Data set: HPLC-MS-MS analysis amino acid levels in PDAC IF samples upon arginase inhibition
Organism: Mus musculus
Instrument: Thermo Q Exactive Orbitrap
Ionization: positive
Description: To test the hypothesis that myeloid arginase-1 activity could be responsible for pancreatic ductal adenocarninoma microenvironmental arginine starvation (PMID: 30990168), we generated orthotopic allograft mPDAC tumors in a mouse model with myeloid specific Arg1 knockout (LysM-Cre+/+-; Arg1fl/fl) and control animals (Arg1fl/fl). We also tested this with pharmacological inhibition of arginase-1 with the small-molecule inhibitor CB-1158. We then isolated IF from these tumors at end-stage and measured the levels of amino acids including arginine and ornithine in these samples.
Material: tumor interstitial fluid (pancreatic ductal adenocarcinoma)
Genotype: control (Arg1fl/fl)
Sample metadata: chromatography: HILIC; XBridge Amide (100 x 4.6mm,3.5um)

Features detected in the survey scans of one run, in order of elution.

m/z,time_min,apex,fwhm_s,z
245.0806,12.31,2.4e4,13,-
241.0309,12.31,2.4e4,13,-
181.1699,12.33,4.2e4,28,-
184.0644,12.33,2.9e4,9,-
74.0600,12.38,6.7e5,10,-
164.1078,12.38,2.5e4,84,-
123.0552,12.40,7.1e5,28,-
370.2521,12.40,4.6e4,24,-
80.0494,12.43,7.2e4,75,-
185.1359,12.46,1.1e5,16,-
209.1282,12.48,3.2e4,27,-
83.0628,12.48,2.8e4,18,-
325.1600,12.63,8.3e4,33,-
140.1262,12.75,2.9e4,14,-
193.1545,12.78,5.1e4,15,-
80.9478,12.80,2.3e5,12,-
82.9448,12.80,6.7e4,23,-
176.1473,12.85,6.9e4,23,-
175.1440,12.93,8.0e5,24,-
251.1995,12.93,5.4e4,52,-
140.1429,12.93,4.0e4,46,-
434.3117,13.01,3.3e4,46,-
298.1869,13.03,8.4e4,21,-
159.1489,13.08,5.4e4,45,-
74.0600,13.11,7.2e5,44,-
123.0552,13.19,5.7e5,8,-
117.1134,13.19,1.6e5,116,-
119.1179,13.26,2.8e4,37,-
140.1033,13.31,4.6e4,22,-
153.0900,13.34,2.1e5,110,-
206.1516,13.37,1.2e5,26,-
155.0870,13.37,7.3e4,100,-
367.0932,13.37,2.6e4,60,-
206.6534,13.47,3.4e4,25,-
79.9897,13.68,6.2e5,12,-
123.0552,13.93,5.8e5,23,-
123.0552,14.11,6.0e5,11,-
346.0087,14.14,6.0e4,37,-
375.0976,14.32,2.4e4,42,-
122.0938,14.58,2.9e4,22,-
